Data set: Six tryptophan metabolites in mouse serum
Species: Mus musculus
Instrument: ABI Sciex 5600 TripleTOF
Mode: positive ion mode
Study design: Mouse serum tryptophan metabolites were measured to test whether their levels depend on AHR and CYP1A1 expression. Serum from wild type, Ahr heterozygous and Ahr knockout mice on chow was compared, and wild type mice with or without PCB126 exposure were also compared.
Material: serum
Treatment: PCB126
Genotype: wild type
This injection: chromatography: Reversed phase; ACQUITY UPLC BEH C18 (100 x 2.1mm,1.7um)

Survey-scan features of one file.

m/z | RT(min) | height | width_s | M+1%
350.784 | 19.52 | 1.9e2 | 19 | -
358.813 | 19.56 | 8.5e2 | 19 | -
239.889 | 19.56 | 5.8e2 | 19 | -
434.714 | 19.60 | 4.4e2 | 19 | -
359.817 | 19.60 | 4.2e2 | 10 | -
570.712 | 19.60 | 2.8e2 | 17 | -
356.817 | 19.60 | 2.5e2 | 12 | -
384.761 | 19.60 | 2.3e2 | 12 | -
513.820 | 19.64 | 8.4e2 | 24 | -
104.958 | 19.64 | 5.4e2 | 26 | -
149.956 | 19.64 | 5.3e2 | 29 | -
560.687 | 19.64 | 4.4e2 | 24 | -
472.690 | 19.64 | 3.7e2 | 17 | -
508.714 | 19.64 | 3.6e2 | 19 | -
632.618 | 19.64 | 3.3e2 | 14 | -
265.862 | 19.64 | 3.2e2 | 10 | -
478.724 | 19.64 | 3.0e2 | 19 | -
235.868 | 19.64 | 3.0e2 | 14 | -
494.814 | 19.68 | 1.5e3 | 24 | -
77.999 | 19.68 | 1.3e3 | 26 | -
480.719 | 19.68 | 8.2e2 | 21 | -
90.489 | 19.68 | 7.3e2 | 24 | -
409.792 | 19.68 | 7.3e2 | 21 | -
410.792 | 19.68 | 6.7e2 | 19 | -
364.794 | 19.68 | 6.5e2 | 14 | -
334.788 | 19.68 | 6.4e2 | 19 | -
126.969 | 19.68 | 5.8e2 | 31 | -
451.719 | 19.68 | 3.2e2 | 19 | -
327.179 | 19.68 | 2.9e2 | 48 | -
360.209 | 19.68 | 2.4e2 | 38 | -
109.943 | 19.72 | 1.2e3 | 29 | -
380.794 | 19.72 | 7.0e2 | 24 | -
597.649 | 19.72 | 5.8e2 | 14 | -
568.645 | 19.72 | 5.0e2 | 12 | -
471.699 | 19.72 | 3.9e2 | 14 | -
588.624 | 19.76 | 3.7e2 | 14 | -
415.233 | 19.76 | 3.2e2 | 19 | -
452.722 | 19.76 | 2.5e2 | 17 | -
396.787 | 19.76 | 2.2e2 | 24 | -
250.856 | 19.76 | 2.1e2 | 17 | -
365.791 | 19.80 | 3.4e2 | 29 | -
261.870 | 19.80 | 2.7e2 | 17 | -
